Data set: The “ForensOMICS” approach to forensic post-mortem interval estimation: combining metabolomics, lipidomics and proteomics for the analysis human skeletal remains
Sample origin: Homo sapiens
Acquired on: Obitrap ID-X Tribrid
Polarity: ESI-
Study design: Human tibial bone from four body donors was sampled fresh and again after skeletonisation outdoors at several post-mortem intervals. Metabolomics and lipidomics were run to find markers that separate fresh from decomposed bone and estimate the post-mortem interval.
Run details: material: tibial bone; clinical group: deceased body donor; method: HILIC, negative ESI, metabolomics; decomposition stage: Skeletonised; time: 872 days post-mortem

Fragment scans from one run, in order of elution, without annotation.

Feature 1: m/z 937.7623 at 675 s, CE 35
# mass,abundance
158.8594,4.4
235.1902,4.5
243.8664,4.7
423.6775,6.2
446.1070,5.3
733.2493,6.5
759.5195,6.4
891.6197,100.0
915.3397,5.5

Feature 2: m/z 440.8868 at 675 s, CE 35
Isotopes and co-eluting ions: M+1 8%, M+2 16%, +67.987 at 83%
# mass,abundance
146.9606,32.5
174.9554,100.0
304.9131,80.5

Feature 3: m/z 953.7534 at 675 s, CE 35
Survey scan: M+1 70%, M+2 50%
# mass,abundance
102.0852,59.3
103.9042,51.1
107.0359,50.6
119.8880,45.6
131.1189,60.1
165.8952,66.0
239.9637,77.4
312.9052,100.0
734.9975,95.7

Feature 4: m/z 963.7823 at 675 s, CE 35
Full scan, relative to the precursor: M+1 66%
# mass,abundance
109.1134,55.4
143.1753,69.3
155.9539,82.7
161.8191,77.2
378.4611,89.9
713.6283,100.0

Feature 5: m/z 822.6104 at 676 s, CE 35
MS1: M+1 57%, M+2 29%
# mass,abundance
132.9035,71.9
136.8790,72.4
142.0735,72.7
192.8877,85.2
200.9854,84.4
221.2417,83.6
274.0694,84.7
335.7723,78.0
382.2168,91.4
396.2798,98.8
430.9831,90.2
635.1924,93.6
640.6395,100.0
716.6700,92.0

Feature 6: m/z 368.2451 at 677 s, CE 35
# mass,abundance
93.1105,30.0
99.8688,26.7
149.8944,24.7
176.1631,25.9
198.1088,24.5
199.0451,27.2
224.0761,73.3
280.9659,30.7
296.0969,81.1
324.0913,100.0

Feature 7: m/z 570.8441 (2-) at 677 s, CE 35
# mass,abundance
173.4077,98.4
174.9552,54.1
209.0735,11.2
284.7006,10.7
304.9123,97.7
392.2348,19.4
410.1197,10.3
434.8701,100.0
440.9477,10.9
470.1125,10.7
524.3316,11.5
567.4237,10.3
568.6611,10.7
575.2753,11.4

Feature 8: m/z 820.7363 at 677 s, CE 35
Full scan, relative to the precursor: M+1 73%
# mass,abundance
156.9425,55.2
215.8402,52.1
251.2263,49.5
255.2312,100.0
742.7075,58.1
784.7047,70.8

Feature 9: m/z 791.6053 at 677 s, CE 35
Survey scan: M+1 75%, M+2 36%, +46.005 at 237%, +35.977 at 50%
# mass,abundance
108.9975,5.4
112.8774,5.3
117.1507,5.2
128.9582,5.0
214.9090,7.5
259.9647,8.2
309.0998,8.4
627.5186,41.5
655.5499,100.0
699.5551,17.6
745.5997,65.3

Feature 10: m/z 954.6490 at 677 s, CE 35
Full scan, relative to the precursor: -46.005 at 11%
# mass,abundance
278.1650,5.3
448.3181,5.4
777.5415,40.7
802.5747,7.4
819.5828,22.9
909.6449,100.0

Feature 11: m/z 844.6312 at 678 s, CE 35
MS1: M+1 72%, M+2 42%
# mass,abundance
147.9845,56.1
179.0953,70.1
194.1651,61.2
252.9771,68.3
342.2025,63.6
360.3723,73.7
367.9912,62.7
398.3443,76.3
399.0258,73.2
436.4528,64.0
489.9287,70.0
499.8441,100.0
566.5337,77.6
693.9699,79.6

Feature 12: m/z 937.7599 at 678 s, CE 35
# mass,abundance
156.9129,5.4
244.0547,4.2
273.1523,5.3
419.9113,4.8
470.1364,5.5
759.5225,10.5
811.1282,5.2
891.6205,100.0

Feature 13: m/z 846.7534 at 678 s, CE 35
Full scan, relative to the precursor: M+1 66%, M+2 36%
# mass,abundance
232.2095,79.4
266.2527,80.5
370.7364,92.9
380.0045,80.3
386.4658,100.0
433.3805,80.6
444.1519,87.1
504.0295,80.2
516.3234,86.3

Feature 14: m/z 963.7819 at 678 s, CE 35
# mass,abundance
146.8476,67.7
150.1125,78.3
201.9346,87.9
237.8379,96.3
339.2738,95.4
459.3887,87.1
707.9224,91.3
710.8941,85.0
748.8170,100.0

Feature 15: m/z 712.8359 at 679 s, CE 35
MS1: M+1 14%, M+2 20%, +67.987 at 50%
# mass,abundance
134.0000,12.7
174.9564,53.9
218.8663,11.9
304.9144,100.0
372.9010,16.1
377.1409,15.0
414.1138,11.2
440.8882,20.8

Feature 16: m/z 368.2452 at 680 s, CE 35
# mass,abundance
68.9739,26.3
71.0786,28.5
74.8878,26.6
131.0289,28.0
134.9469,27.5
218.1433,30.2
224.0759,100.0
224.7724,27.7
226.2418,26.6
246.2123,25.0
296.0962,67.4
324.0913,81.0

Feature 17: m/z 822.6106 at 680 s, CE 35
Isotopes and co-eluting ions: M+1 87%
# mass,abundance
100.9868,51.0
126.8788,70.6
133.9742,70.6
135.8775,76.2
154.8621,69.0
194.9618,100.0
201.2263,84.2
209.7606,86.8
227.8975,94.1
233.2232,88.7
288.1342,94.1

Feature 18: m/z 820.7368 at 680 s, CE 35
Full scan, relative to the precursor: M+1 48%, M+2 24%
# mass,abundance
112.9044,50.0
157.9110,70.5
174.9546,75.5
187.1487,72.2
196.7963,70.3
254.1481,70.5
261.0688,75.3
392.4731,81.1
417.3047,81.5
453.0588,99.0
505.6888,88.1
642.5391,100.0
731.5122,83.3

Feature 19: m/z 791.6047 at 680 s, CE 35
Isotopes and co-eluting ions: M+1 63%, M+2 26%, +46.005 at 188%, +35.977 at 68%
# mass,abundance
143.0060,8.9
303.0750,8.9
311.3621,9.9
340.2399,9.2
434.7342,10.4
591.6162,13.1
609.1774,9.7
627.5169,30.3
655.5504,100.0
699.5535,17.9
710.4268,11.3
732.2678,11.3
745.5991,81.0
778.5192,10.6

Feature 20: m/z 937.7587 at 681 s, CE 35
# mass,abundance
353.9505,4.8
428.4763,4.8
434.8457,4.7
457.5172,4.7
478.8813,4.4
674.9480,5.5
759.5230,11.4
801.3948,4.8
891.6201,100.0

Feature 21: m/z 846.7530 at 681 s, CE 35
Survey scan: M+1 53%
# mass,abundance
89.9555,47.6
101.9259,54.4
140.8481,75.0
164.9228,99.0
464.3239,95.6
500.5877,100.0

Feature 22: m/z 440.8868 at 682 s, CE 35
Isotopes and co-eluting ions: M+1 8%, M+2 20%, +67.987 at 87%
# mass,abundance
146.9604,31.9
174.9551,100.0
304.9126,84.5

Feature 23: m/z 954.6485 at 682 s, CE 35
# mass,abundance
127.9535,4.2
169.0848,4.4
570.4824,5.2
606.0809,4.8
777.5414,40.1
819.5820,15.9
870.8643,4.7
873.6205,5.7
891.6247,7.5
909.6464,100.0

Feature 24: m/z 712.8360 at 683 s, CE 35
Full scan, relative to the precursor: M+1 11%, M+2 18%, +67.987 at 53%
# mass,abundance
146.9155,11.2
174.9564,58.3
222.2629,11.9
235.2515,12.0
249.9859,11.9
304.9148,100.0
308.2422,11.3
318.3701,11.0
345.9302,11.3
369.1066,14.8
372.9022,31.4
408.2550,13.0
440.8902,29.8
532.0760,13.6

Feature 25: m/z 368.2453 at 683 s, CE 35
# mass,abundance
102.0170,28.8
120.0437,30.8
125.9839,26.9
224.0759,70.9
262.3193,27.6
296.0979,49.4
324.0919,100.0
356.0183,30.2

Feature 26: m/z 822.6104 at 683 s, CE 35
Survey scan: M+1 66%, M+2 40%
# mass,abundance
92.1140,38.5
92.8600,34.2
107.8759,48.5
107.9996,45.3
109.1430,48.0
115.1453,52.9
119.8324,46.8
136.1634,62.2
153.8235,69.5
192.9794,69.2
193.0053,66.3
537.5149,87.7
581.1165,92.8
581.1691,100.0

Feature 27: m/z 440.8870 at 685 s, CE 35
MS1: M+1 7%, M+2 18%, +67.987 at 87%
# mass,abundance
146.9606,33.8
174.9553,93.5
304.9126,100.0

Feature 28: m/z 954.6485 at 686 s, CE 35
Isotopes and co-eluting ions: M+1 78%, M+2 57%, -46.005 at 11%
# mass,abundance
96.0314,5.6
105.0194,6.9
108.9721,5.7
110.1047,6.3
112.9225,6.5
196.9450,10.0
208.1652,8.5
354.1293,9.6
377.3686,11.5
535.4470,10.5
778.5385,39.9
820.5865,28.5
910.6472,100.0

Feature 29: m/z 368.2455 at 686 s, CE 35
# mass,abundance
102.1241,40.7
176.1973,41.5
199.0446,44.5
224.0766,80.8
234.8501,32.7
268.0667,43.8
291.7348,38.8
296.0966,100.0
322.3545,41.1
324.0902,93.7

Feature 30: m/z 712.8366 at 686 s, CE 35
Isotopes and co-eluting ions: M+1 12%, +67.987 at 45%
# mass,abundance
82.0158,11.1
92.9061,13.4
174.9563,46.7
250.9398,10.9
290.9734,10.7
304.9147,100.0
309.0947,10.9
363.3795,10.7
372.9023,18.9
440.8882,22.6
